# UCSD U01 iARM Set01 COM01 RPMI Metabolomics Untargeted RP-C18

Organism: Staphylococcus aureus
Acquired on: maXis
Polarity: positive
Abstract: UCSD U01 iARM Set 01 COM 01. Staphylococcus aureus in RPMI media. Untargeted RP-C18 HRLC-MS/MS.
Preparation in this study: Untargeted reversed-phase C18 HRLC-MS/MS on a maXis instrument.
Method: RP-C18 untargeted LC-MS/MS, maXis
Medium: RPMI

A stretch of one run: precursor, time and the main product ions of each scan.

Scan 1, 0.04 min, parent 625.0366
622.029 -> I=999
623.031 -> I=187
540.006 -> I=107
477.990 -> I=43
558.017 -> I=36
475.994 -> I=21
393.972 -> I=20
455.988 -> I=19
413.978 -> I=15
541.009 -> I=15
415.974 -> I=13
331.956 -> I=10

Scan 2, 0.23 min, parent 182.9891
97.974 -> I=999
113.968 -> I=945
131.980 -> I=487
118.948 -> I=272
136.958 -> I=224
159.974 -> I=166
98.977 -> I=142
116.977 -> I=124
141.961 -> I=122
72.944 -> I=118
115.985 -> I=89
114.970 -> I=76
90.953 -> I=73
120.964 -> I=52
55.943 -> I=51
128.941 -> I=51

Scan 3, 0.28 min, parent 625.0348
622.029 -> I=999
623.032 -> I=187
540.007 -> I=107
477.990 -> I=39
558.017 -> I=36
475.994 -> I=24
393.972 -> I=21
455.988 -> I=19
415.974 -> I=14
541.009 -> I=13
413.977 -> I=13
331.956 -> I=10

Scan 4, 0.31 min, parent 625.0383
622.029 -> I=999
623.033 -> I=191
540.006 -> I=106
477.991 -> I=40
558.018 -> I=37
475.994 -> I=20
393.973 -> I=19
455.987 -> I=17
413.977 -> I=15
541.011 -> I=15
415.975 -> I=14
331.956 -> I=11

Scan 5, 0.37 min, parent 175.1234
70.072 -> I=999
130.103 -> I=294
116.075 -> I=136
71.075 -> I=67
175.124 -> I=48
98.066 -> I=44
112.090 -> I=29
97.080 -> I=27
72.088 -> I=27
60.066 -> I=26
71.056 -> I=20

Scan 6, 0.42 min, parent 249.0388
110.077 -> I=999
84.051 -> I=524
72.087 -> I=336
118.092 -> I=296
86.103 -> I=294
183.118 -> I=282
178.140 -> I=276
102.060 -> I=169
191.082 -> I=140
84.088 -> I=135
223.161 -> I=134
132.108 -> I=122
83.067 -> I=91
138.097 -> I=80
156.084 -> I=74
166.063 -> I=73
70.073 -> I=71
93.051 -> I=69
119.092 -> I=66
121.045 -> I=63
234.122 -> I=63
138.072 -> I=62

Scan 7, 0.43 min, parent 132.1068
86.102 -> I=999
84.088 -> I=270
87.106 -> I=118
69.078 -> I=54
84.051 -> I=46
105.051 -> I=44

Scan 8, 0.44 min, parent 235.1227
110.077 -> I=999
235.123 -> I=559
162.107 -> I=122
146.065 -> I=119
82.059 -> I=81
217.114 -> I=81
207.129 -> I=74
83.066 -> I=62
154.078 -> I=61
111.079 -> I=56
166.065 -> I=47
121.045 -> I=46
93.050 -> I=43
70.072 -> I=43
81.051 -> I=33
137.076 -> I=32
129.107 -> I=30
149.076 -> I=30
84.086 -> I=28
138.071 -> I=23
132.050 -> I=22
190.102 -> I=22

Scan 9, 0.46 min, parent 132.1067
86.103 -> I=999
84.086 -> I=309
87.106 -> I=104
69.077 -> I=87
103.060 -> I=80
105.049 -> I=49
84.050 -> I=39
73.070 -> I=37
77.045 -> I=36
110.073 -> I=33

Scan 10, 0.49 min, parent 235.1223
110.076 -> I=999
235.122 -> I=611
146.064 -> I=220
162.107 -> I=135
82.059 -> I=92
207.129 -> I=77
217.112 -> I=73
83.067 -> I=66
70.072 -> I=60
154.078 -> I=59
111.078 -> I=47
166.066 -> I=46
84.087 -> I=43
128.053 -> I=43
93.050 -> I=42
121.045 -> I=39
132.049 -> I=38
129.107 -> I=37
81.051 -> I=35
149.075 -> I=33
138.070 -> I=24
130.068 -> I=23

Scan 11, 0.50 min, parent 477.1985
477.197 -> I=999
378.129 -> I=766
187.111 -> I=458
237.126 -> I=376
229.158 -> I=327
263.067 -> I=208
379.135 -> I=135
227.070 -> I=134
214.057 -> I=134
281.076 -> I=130
157.102 -> I=128
150.060 -> I=124
229.124 -> I=123
138.058 -> I=118
151.067 -> I=118
147.119 -> I=117
235.073 -> I=114
249.092 -> I=105
191.081 -> I=92
244.097 -> I=86
203.107 -> I=84
168.070 -> I=82

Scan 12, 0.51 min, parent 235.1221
110.076 -> I=999
235.123 -> I=546
146.065 -> I=175
162.107 -> I=119
217.112 -> I=90
82.058 -> I=84
207.128 -> I=72
70.072 -> I=55
83.066 -> I=51
93.050 -> I=50
111.079 -> I=50
154.077 -> I=50
166.066 -> I=45
138.071 -> I=35
121.045 -> I=33
84.086 -> I=33
149.075 -> I=31
81.051 -> I=27
128.054 -> I=25
132.050 -> I=24
129.108 -> I=21
84.050 -> I=20

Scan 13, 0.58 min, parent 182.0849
91.060 -> I=999
110.077 -> I=931
136.081 -> I=716
119.054 -> I=498
123.049 -> I=480
95.055 -> I=388
107.055 -> I=194
83.066 -> I=194
105.050 -> I=151
93.050 -> I=149
92.064 -> I=92
86.102 -> I=85
118.070 -> I=83
147.049 -> I=76
120.057 -> I=54
103.059 -> I=50
109.071 -> I=46
70.072 -> I=43
111.078 -> I=42
77.043 -> I=33
82.057 -> I=29
165.060 -> I=28

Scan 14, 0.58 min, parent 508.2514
110.077 -> I=999
508.252 -> I=707
227.117 -> I=621
391.211 -> I=346
419.205 -> I=179
86.102 -> I=156
379.198 -> I=152
147.118 -> I=121
392.211 -> I=95
229.120 -> I=95
282.147 -> I=93
209.106 -> I=86
156.082 -> I=85
169.099 -> I=76
191.081 -> I=76
130.091 -> I=73
129.107 -> I=70
361.173 -> I=63
111.079 -> I=61
166.066 -> I=59
169.064 -> I=57
437.219 -> I=55

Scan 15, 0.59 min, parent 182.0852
91.060 -> I=999
110.076 -> I=956
136.080 -> I=691
119.054 -> I=662
123.049 -> I=559
95.055 -> I=554
83.066 -> I=201
107.055 -> I=197
93.050 -> I=182
118.070 -> I=152
105.051 -> I=136
92.064 -> I=82
147.048 -> I=80
120.058 -> I=77
86.103 -> I=74
103.060 -> I=50
109.068 -> I=43
108.085 -> I=38
111.080 -> I=37
84.086 -> I=36
81.052 -> I=35
94.052 -> I=35

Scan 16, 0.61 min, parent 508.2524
110.076 -> I=999
508.253 -> I=720
227.117 -> I=660
391.210 -> I=348
419.204 -> I=261
86.102 -> I=179
379.194 -> I=122
282.143 -> I=99
209.108 -> I=97
129.107 -> I=97
191.080 -> I=91
229.122 -> I=91
147.118 -> I=90
228.120 -> I=88
169.101 -> I=84
203.107 -> I=77
392.214 -> I=74
166.062 -> I=71
259.097 -> I=70
156.082 -> I=70
130.092 -> I=67
148.064 -> I=67

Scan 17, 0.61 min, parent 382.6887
244.168 -> I=999
110.076 -> I=744
129.108 -> I=495
167.085 -> I=479
70.072 -> I=408
195.080 -> I=388
266.128 -> I=381
254.113 -> I=368
147.117 -> I=366
196.065 -> I=343
217.137 -> I=331
155.097 -> I=305
84.050 -> I=284
130.091 -> I=276
84.087 -> I=274
178.055 -> I=266
185.096 -> I=263
235.120 -> I=241
120.084 -> I=239
102.059 -> I=233
191.081 -> I=222
136.080 -> I=210

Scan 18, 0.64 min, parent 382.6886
244.169 -> I=999
110.076 -> I=676
195.081 -> I=537
129.106 -> I=456
167.086 -> I=430
217.135 -> I=419
147.117 -> I=411
70.072 -> I=371
196.065 -> I=351
84.087 -> I=324
254.115 -> I=296
136.080 -> I=293
266.129 -> I=291
84.051 -> I=272
155.097 -> I=244
314.658 -> I=208
102.060 -> I=206
130.090 -> I=188
191.081 -> I=185
185.095 -> I=183
264.138 -> I=183
178.054 -> I=180

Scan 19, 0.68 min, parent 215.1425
70.072 -> I=999
84.088 -> I=226
86.102 -> I=116
110.073 -> I=68
72.088 -> I=67
116.074 -> I=65
158.089 -> I=50

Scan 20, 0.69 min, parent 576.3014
314.173 -> I=999
217.085 -> I=810
217.123 -> I=737
244.133 -> I=594
574.213 -> I=526
244.096 -> I=494
363.178 -> I=370
316.153 -> I=332
266.128 -> I=317
235.121 -> I=259
229.122 -> I=249
428.216 -> I=239
331.165 -> I=235
315.156 -> I=232
110.077 -> I=226
147.118 -> I=225
229.159 -> I=224
227.069 -> I=222
189.090 -> I=215
245.135 -> I=211
155.097 -> I=210
147.081 -> I=207

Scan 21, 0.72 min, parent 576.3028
314.174 -> I=999
217.085 -> I=881
217.122 -> I=756
244.097 -> I=507
244.133 -> I=457
363.179 -> I=400
316.153 -> I=374
574.217 -> I=357
266.127 -> I=312
235.123 -> I=275
201.127 -> I=272
227.070 -> I=268
229.159 -> I=267
189.091 -> I=247
229.121 -> I=239
133.065 -> I=237
428.217 -> I=193
315.165 -> I=192
245.133 -> I=191
262.106 -> I=190
445.193 -> I=186
459.189 -> I=173

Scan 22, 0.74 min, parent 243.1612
86.103 -> I=999
84.086 -> I=603
70.072 -> I=598
84.050 -> I=551
181.102 -> I=540
147.118 -> I=500
130.090 -> I=428
83.066 -> I=296
180.117 -> I=258
208.111 -> I=237
129.106 -> I=209
139.056 -> I=115
209.094 -> I=114
130.054 -> I=88
152.111 -> I=86
124.118 -> I=71
101.076 -> I=66
166.091 -> I=66
183.115 -> I=64
125.074 -> I=63
129.068 -> I=62
226.161 -> I=60

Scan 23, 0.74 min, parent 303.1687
143.122 -> I=999
86.102 -> I=976
201.127 -> I=437
133.065 -> I=340
110.077 -> I=178
156.106 -> I=163
176.071 -> I=160
84.086 -> I=137
173.130 -> I=129
129.106 -> I=121
187.113 -> I=99
130.053 -> I=92
116.037 -> I=88
88.044 -> I=87
141.108 -> I=68
84.049 -> I=61
156.082 -> I=61
87.062 -> I=61
301.131 -> I=60
192.028 -> I=59
112.089 -> I=58
130.090 -> I=58

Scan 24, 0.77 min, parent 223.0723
130.070 -> I=999
158.066 -> I=568
132.049 -> I=480
209.131 -> I=276
84.086 -> I=240
157.080 -> I=221
154.078 -> I=157
129.108 -> I=110
175.091 -> I=109
131.074 -> I=104
70.071 -> I=99
125.076 -> I=87
104.055 -> I=83
133.051 -> I=67
120.085 -> I=62
127.092 -> I=55
147.116 -> I=54
181.140 -> I=54
110.076 -> I=52
159.068 -> I=45
86.103 -> I=44
153.072 -> I=44

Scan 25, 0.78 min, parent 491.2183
203.107 -> I=999
229.158 -> I=795
182.049 -> I=523
217.086 -> I=496
171.080 -> I=300
244.097 -> I=244
86.102 -> I=213
189.091 -> I=192
133.066 -> I=162
199.074 -> I=156
70.072 -> I=150
217.123 -> I=142
227.070 -> I=128
230.158 -> I=125
216.102 -> I=115
228.138 -> I=110
263.072 -> I=109
261.149 -> I=100
245.080 -> I=98
147.081 -> I=97
183.117 -> I=97
183.152 -> I=95

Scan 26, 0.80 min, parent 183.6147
110.076 -> I=999
91.060 -> I=505
136.080 -> I=296
119.053 -> I=272
123.048 -> I=212
83.066 -> I=169
93.050 -> I=155
95.055 -> I=128
86.102 -> I=115
120.059 -> I=84
111.079 -> I=67
107.054 -> I=62
70.073 -> I=49
94.054 -> I=41
92.063 -> I=38
109.069 -> I=35
81.051 -> I=34
105.050 -> I=32
137.085 -> I=31
82.059 -> I=31
118.068 -> I=29
103.058 -> I=25

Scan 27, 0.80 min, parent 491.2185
203.106 -> I=999
229.158 -> I=739
217.085 -> I=582
182.049 -> I=512
244.097 -> I=231
171.080 -> I=228
86.103 -> I=198
189.091 -> I=187
227.070 -> I=171
70.072 -> I=164
217.121 -> I=160
133.065 -> I=149
183.118 -> I=141
199.075 -> I=136
263.073 -> I=116
228.139 -> I=111
169.100 -> I=106
230.161 -> I=105
274.145 -> I=102
147.116 -> I=91
261.146 -> I=91
216.101 -> I=90

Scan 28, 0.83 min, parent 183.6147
110.076 -> I=999
91.060 -> I=375
93.050 -> I=190
119.054 -> I=188
136.081 -> I=175
83.066 -> I=159
95.055 -> I=144
123.049 -> I=125
86.102 -> I=67
107.053 -> I=67
111.079 -> I=64
105.050 -> I=52
92.063 -> I=48
147.049 -> I=46
120.059 -> I=43
156.081 -> I=35
70.072 -> I=33
96.059 -> I=24
118.069 -> I=23
94.046 -> I=18
137.082 -> I=18
81.046 -> I=16

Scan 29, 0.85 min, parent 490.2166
203.107 -> I=999
229.159 -> I=568
217.085 -> I=485
182.049 -> I=410
171.081 -> I=237
86.103 -> I=189
189.091 -> I=186
244.095 -> I=150
217.121 -> I=138
70.073 -> I=133
133.066 -> I=122
227.072 -> I=113
199.075 -> I=94
274.142 -> I=92
204.111 -> I=90
183.117 -> I=75
141.107 -> I=75
261.149 -> I=69
245.082 -> I=69
218.088 -> I=67
229.123 -> I=66
263.073 -> I=65

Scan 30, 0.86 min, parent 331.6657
120.086 -> I=999
155.086 -> I=760
86.102 -> I=741
244.170 -> I=624
129.108 -> I=510
166.091 -> I=499
84.051 -> I=478
84.087 -> I=362
102.061 -> I=345
159.117 -> I=297
309.158 -> I=286
127.092 -> I=281
130.091 -> I=275
147.118 -> I=273
187.149 -> I=248
138.061 -> I=233
183.080 -> I=224
325.188 -> I=224
201.090 -> I=222
70.071 -> I=176
121.088 -> I=169
173.133 -> I=159

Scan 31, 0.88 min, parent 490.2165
203.106 -> I=999
217.086 -> I=580
229.158 -> I=504
182.049 -> I=299
189.091 -> I=251
171.080 -> I=239
70.072 -> I=142
274.143 -> I=126
244.095 -> I=123
86.102 -> I=115
204.109 -> I=99
169.102 -> I=96
133.065 -> I=80
227.070 -> I=78
229.124 -> I=75
245.079 -> I=74
288.123 -> I=73
141.107 -> I=73
183.117 -> I=69
217.123 -> I=66
263.075 -> I=66
242.115 -> I=66

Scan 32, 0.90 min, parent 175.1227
130.069 -> I=999
70.072 -> I=511
145.081 -> I=326
130.103 -> I=198
158.065 -> I=182
84.086 -> I=181
173.075 -> I=175
132.047 -> I=109
103.060 -> I=92
131.072 -> I=88
116.075 -> I=81
175.124 -> I=79
72.087 -> I=70
128.053 -> I=59
129.052 -> I=59
104.055 -> I=54
110.076 -> I=53

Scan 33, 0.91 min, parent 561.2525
217.122 -> I=999
231.101 -> I=130
203.107 -> I=125
218.125 -> I=112
198.091 -> I=111
187.076 -> I=68
216.101 -> I=67
345.144 -> I=59
159.081 -> I=55
317.149 -> I=53
141.071 -> I=46
274.106 -> I=45
70.071 -> I=42
561.252 -> I=36
199.108 -> I=36
86.102 -> I=33
131.088 -> I=31
343.163 -> I=29
102.060 -> I=28
120.070 -> I=27
215.108 -> I=27
244.132 -> I=27

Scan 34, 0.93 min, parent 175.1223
130.070 -> I=999
70.071 -> I=542
158.065 -> I=359
145.081 -> I=225
173.076 -> I=183
130.101 -> I=178
131.074 -> I=150
72.087 -> I=133
128.053 -> I=111
84.088 -> I=88
146.063 -> I=58
71.075 -> I=55
129.061 -> I=53
116.076 -> I=51
112.081 -> I=48
103.062 -> I=47
90.908 -> I=44
118.088 -> I=44

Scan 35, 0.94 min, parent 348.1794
86.102 -> I=999
217.087 -> I=502
183.117 -> I=432
130.055 -> I=403
152.061 -> I=366
215.144 -> I=341
173.133 -> I=305
201.128 -> I=289
102.060 -> I=263
84.051 -> I=255
235.095 -> I=201
72.086 -> I=185
129.107 -> I=184
234.113 -> I=183
147.080 -> I=180
200.060 -> I=179
130.091 -> I=177
144.070 -> I=177
197.132 -> I=174
171.080 -> I=161
216.102 -> I=154
120.072 -> I=150

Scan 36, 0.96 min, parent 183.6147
110.076 -> I=999
93.051 -> I=159
83.067 -> I=138
91.060 -> I=100
119.054 -> I=82
136.080 -> I=74
123.049 -> I=58
111.079 -> I=56
86.102 -> I=56
81.051 -> I=29
107.054 -> I=25
95.055 -> I=24
70.072 -> I=23
156.082 -> I=23
105.048 -> I=17
116.075 -> I=16
82.058 -> I=15
147.048 -> I=13
124.053 -> I=12
109.070 -> I=10

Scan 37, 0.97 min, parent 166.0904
120.086 -> I=999
103.059 -> I=722
105.050 -> I=104
121.089 -> I=89
91.060 -> I=70
93.076 -> I=66
104.063 -> I=64
95.055 -> I=48
79.060 -> I=45
77.045 -> I=42
107.054 -> I=27
119.078 -> I=21
118.070 -> I=17
102.052 -> I=14

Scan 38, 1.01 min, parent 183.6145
110.076 -> I=999
83.066 -> I=147
93.050 -> I=139
111.079 -> I=76
86.102 -> I=63
91.060 -> I=59
70.072 -> I=41
136.081 -> I=40
123.049 -> I=40
116.075 -> I=31
95.058 -> I=28
119.054 -> I=25
156.080 -> I=22
81.051 -> I=19
82.058 -> I=18
94.055 -> I=12
84.068 -> I=11
162.106 -> I=10

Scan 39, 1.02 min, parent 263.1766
86.102 -> I=999
244.169 -> I=631
70.072 -> I=497
147.117 -> I=479
157.138 -> I=382
130.091 -> I=318
129.107 -> I=221
110.077 -> I=188
84.087 -> I=181
84.050 -> I=109
98.066 -> I=97
226.159 -> I=77
245.172 -> I=67
87.106 -> I=63
126.060 -> I=48
120.086 -> I=46
148.119 -> I=37
209.133 -> I=35
130.055 -> I=34
69.077 -> I=32
71.076 -> I=32
227.118 -> I=31

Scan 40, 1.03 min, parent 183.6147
110.076 -> I=999
83.066 -> I=186
93.050 -> I=157
86.102 -> I=70
91.060 -> I=54
111.079 -> I=52
70.071 -> I=40
156.081 -> I=29
119.054 -> I=26
116.075 -> I=24
95.058 -> I=23
81.051 -> I=22
136.080 -> I=21
82.058 -> I=19
123.049 -> I=18
94.053 -> I=14

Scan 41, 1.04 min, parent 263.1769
86.102 -> I=999
244.169 -> I=653
70.072 -> I=484
147.117 -> I=420
157.138 -> I=364
130.091 -> I=342
110.076 -> I=274
84.087 -> I=218
129.107 -> I=213
84.050 -> I=183
98.066 -> I=129
226.157 -> I=88
245.172 -> I=79
87.105 -> I=62
102.061 -> I=59
130.054 -> I=54
132.107 -> I=44
227.117 -> I=44
126.060 -> I=35
197.132 -> I=34
71.074 -> I=33
69.077 -> I=32

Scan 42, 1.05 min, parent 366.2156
110.076 -> I=999
166.065 -> I=612
234.127 -> I=322
251.154 -> I=314
235.123 -> I=271
178.138 -> I=221
223.159 -> I=210
253.133 -> I=123
156.081 -> I=116
138.071 -> I=79
86.102 -> I=72
190.138 -> I=62
111.079 -> I=58
167.068 -> I=52
116.076 -> I=47
252.156 -> I=37
95.066 -> I=33
236.126 -> I=31
179.142 -> I=29
224.162 -> I=22
83.066 -> I=21
269.165 -> I=19

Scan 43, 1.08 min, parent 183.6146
110.076 -> I=999
83.066 -> I=175
93.050 -> I=166
86.103 -> I=74
111.079 -> I=53
70.072 -> I=42
91.060 -> I=30
156.081 -> I=30
81.051 -> I=28
82.059 -> I=23
119.055 -> I=22
116.076 -> I=17
136.079 -> I=15
123.049 -> I=13
69.076 -> I=13
94.054 -> I=12
95.058 -> I=11

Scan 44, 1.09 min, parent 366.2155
110.076 -> I=999
166.065 -> I=670
251.154 -> I=334
234.127 -> I=318
235.123 -> I=305
178.138 -> I=228
223.159 -> I=224
156.081 -> I=137
253.133 -> I=123
138.070 -> I=87
86.102 -> I=73
190.137 -> I=72
111.079 -> I=67
116.075 -> I=51
167.068 -> I=49
252.157 -> I=45
122.076 -> I=35
224.162 -> I=30
236.126 -> I=27
95.065 -> I=26
269.163 -> I=20
179.141 -> I=20

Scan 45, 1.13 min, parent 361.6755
138.060 -> I=999
147.117 -> I=809
86.102 -> I=700
130.091 -> I=581
129.108 -> I=580
155.086 -> I=479
84.087 -> I=456
260.200 -> I=330
213.091 -> I=324
256.131 -> I=324
127.091 -> I=280
110.077 -> I=277
328.116 -> I=229
185.060 -> I=220
187.147 -> I=220
215.141 -> I=209
84.050 -> I=208
201.127 -> I=203
130.054 -> I=198
102.060 -> I=183
185.097 -> I=170
245.081 -> I=166

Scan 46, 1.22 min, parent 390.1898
86.102 -> I=999
215.143 -> I=842
148.065 -> I=744
187.112 -> I=614
130.055 -> I=521
102.060 -> I=494
197.132 -> I=489
173.132 -> I=468
241.086 -> I=399
259.095 -> I=364
84.050 -> I=356
120.086 -> I=225
70.072 -> I=204
129.108 -> I=181
188.113 -> I=179
129.073 -> I=120
216.142 -> I=118
243.136 -> I=114
147.116 -> I=112
147.081 -> I=101
174.137 -> I=101
170.120 -> I=100

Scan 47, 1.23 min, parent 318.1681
86.102 -> I=999
173.133 -> I=805
84.050 -> I=214
201.127 -> I=201
129.107 -> I=200
110.076 -> I=178
102.061 -> I=152
159.090 -> I=143
215.143 -> I=135
143.123 -> I=133
141.069 -> I=128
156.106 -> I=114
130.055 -> I=113
141.107 -> I=100
124.045 -> I=90
170.052 -> I=90
84.088 -> I=88
70.071 -> I=77
132.107 -> I=71
205.086 -> I=67
229.118 -> I=61
187.078 -> I=60

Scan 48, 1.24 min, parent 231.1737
86.102 -> I=999
70.072 -> I=510
84.050 -> I=140
72.088 -> I=110
84.087 -> I=91
69.076 -> I=79
141.109 -> I=70
113.112 -> I=51
118.091 -> I=48
87.104 -> I=47
110.076 -> I=47
183.116 -> I=44
116.073 -> I=41
138.095 -> I=32
85.044 -> I=26
159.093 -> I=24
130.091 -> I=23
142.109 -> I=22
211.111 -> I=18
85.092 -> I=18
157.105 -> I=17
71.073 -> I=16

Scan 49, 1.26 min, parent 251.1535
110.077 -> I=999
195.117 -> I=608
251.152 -> I=205
125.075 -> I=155
178.138 -> I=155
167.123 -> I=149
86.102 -> I=103
84.085 -> I=84
98.066 -> I=83
82.059 -> I=80
83.067 -> I=62
166.067 -> I=60
120.085 -> I=49
121.044 -> I=47
138.071 -> I=43
194.130 -> I=42
234.132 -> I=38
95.066 -> I=36
223.159 -> I=35
84.053 -> I=33
206.133 -> I=32
93.052 -> I=31

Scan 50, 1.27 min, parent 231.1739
86.102 -> I=999
70.072 -> I=433
84.051 -> I=122
69.077 -> I=88
72.087 -> I=75
141.107 -> I=63
87.106 -> I=62
84.086 -> I=61
113.112 -> I=61
229.158 -> I=38
138.097 -> I=32
110.077 -> I=31
96.087 -> I=25
142.107 -> I=24
118.090 -> I=20
71.077 -> I=19
85.046 -> I=19
130.071 -> I=16

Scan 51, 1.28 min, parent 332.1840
86.102 -> I=999
215.142 -> I=448
201.091 -> I=310
197.133 -> I=305
102.060 -> I=274
84.050 -> I=266
187.149 -> I=185
155.088 -> I=127
201.128 -> I=101
157.065 -> I=96
132.108 -> I=89
90.061 -> I=86
170.122 -> I=83
87.105 -> I=69
72.088 -> I=66
183.118 -> I=64
203.143 -> I=63
120.072 -> I=58
152.112 -> I=58
183.153 -> I=56
129.070 -> I=53
216.144 -> I=53

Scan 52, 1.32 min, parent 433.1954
188.074 -> I=999
86.103 -> I=582
205.102 -> I=267
148.065 -> I=264
146.063 -> I=240
261.150 -> I=233
332.147 -> I=219
127.055 -> I=206
201.128 -> I=197
173.059 -> I=172
185.096 -> I=133
189.079 -> I=133
157.102 -> I=130
70.071 -> I=123
102.059 -> I=115
136.080 -> I=114
183.117 -> I=112
203.105 -> I=110
130.054 -> I=99
235.096 -> I=93
145.066 -> I=91
159.095 -> I=89

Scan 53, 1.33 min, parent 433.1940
188.074 -> I=999
86.102 -> I=300
205.101 -> I=204
146.064 -> I=197
201.126 -> I=195
183.116 -> I=154
148.066 -> I=137
127.055 -> I=133
261.148 -> I=129
332.147 -> I=126
189.079 -> I=118
102.060 -> I=110
145.068 -> I=109
235.098 -> I=97
173.059 -> I=91
70.072 -> I=90
130.055 -> I=89
203.106 -> I=83
185.098 -> I=83
110.075 -> I=72
157.101 -> I=64
84.051 -> I=62

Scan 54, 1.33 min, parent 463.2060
217.086 -> I=999
245.081 -> I=679
86.102 -> I=523
102.061 -> I=215
231.173 -> I=196
219.137 -> I=171
201.125 -> I=152
127.091 -> I=141
130.056 -> I=139
147.080 -> I=110
181.066 -> I=108
84.050 -> I=97
218.090 -> I=96
215.140 -> I=96
246.087 -> I=91
172.065 -> I=86
338.172 -> I=83
203.105 -> I=80
199.076 -> I=79
399.227 -> I=78
181.101 -> I=74
167.084 -> I=72

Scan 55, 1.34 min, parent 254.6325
195.117 -> I=999
110.076 -> I=314
167.122 -> I=274
125.077 -> I=206
84.087 -> I=133
98.067 -> I=124
196.120 -> I=109
143.122 -> I=70
194.132 -> I=53
129.109 -> I=51
122.105 -> I=49

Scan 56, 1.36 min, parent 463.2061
217.085 -> I=999
245.080 -> I=795
86.102 -> I=719
231.174 -> I=369
102.060 -> I=273
219.137 -> I=251
130.055 -> I=242
147.081 -> I=197
127.092 -> I=193
84.050 -> I=153
175.091 -> I=152
215.142 -> I=133
197.134 -> I=122
201.127 -> I=121
246.082 -> I=118
181.066 -> I=117
399.225 -> I=110
249.090 -> I=102
182.051 -> I=101
339.118 -> I=88
244.171 -> I=83
227.068 -> I=82

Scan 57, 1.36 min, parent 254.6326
195.116 -> I=999
110.076 -> I=321
196.119 -> I=223
167.121 -> I=208
125.075 -> I=170
194.134 -> I=153
84.086 -> I=110
84.053 -> I=51
120.086 -> I=46

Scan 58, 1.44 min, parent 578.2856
229.158 -> I=999
376.195 -> I=371
129.107 -> I=362
332.129 -> I=358
350.139 -> I=332
352.149 -> I=303
203.108 -> I=302
185.094 -> I=248
428.216 -> I=227
514.290 -> I=225
215.143 -> I=207
312.196 -> I=201
268.133 -> I=196
259.077 -> I=185
217.136 -> I=162
358.182 -> I=161
267.137 -> I=148
230.162 -> I=143
183.151 -> I=135
354.167 -> I=133
240.137 -> I=125
263.073 -> I=125

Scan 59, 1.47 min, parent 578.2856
229.159 -> I=999
332.128 -> I=284
376.190 -> I=269
129.107 -> I=264
215.143 -> I=238
350.138 -> I=236
259.079 -> I=228
428.214 -> I=223
514.287 -> I=201
312.193 -> I=187
217.086 -> I=185
183.153 -> I=178
185.096 -> I=172
354.162 -> I=145
268.134 -> I=145
350.210 -> I=142
352.152 -> I=125
203.107 -> I=118
578.293 -> I=116
70.072 -> I=112
181.098 -> I=112
217.138 -> I=109

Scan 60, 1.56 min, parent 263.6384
110.076 -> I=999
84.050 -> I=317
227.117 -> I=204
86.102 -> I=157
70.072 -> I=76
143.123 -> I=75
166.067 -> I=68
102.061 -> I=63
157.143 -> I=58
181.113 -> I=55
209.108 -> I=53
244.168 -> I=50
111.076 -> I=42
156.078 -> I=40
84.085 -> I=38
147.116 -> I=29
120.085 -> I=28
129.107 -> I=27
141.071 -> I=26
83.063 -> I=25
223.157 -> I=25
93.049 -> I=24
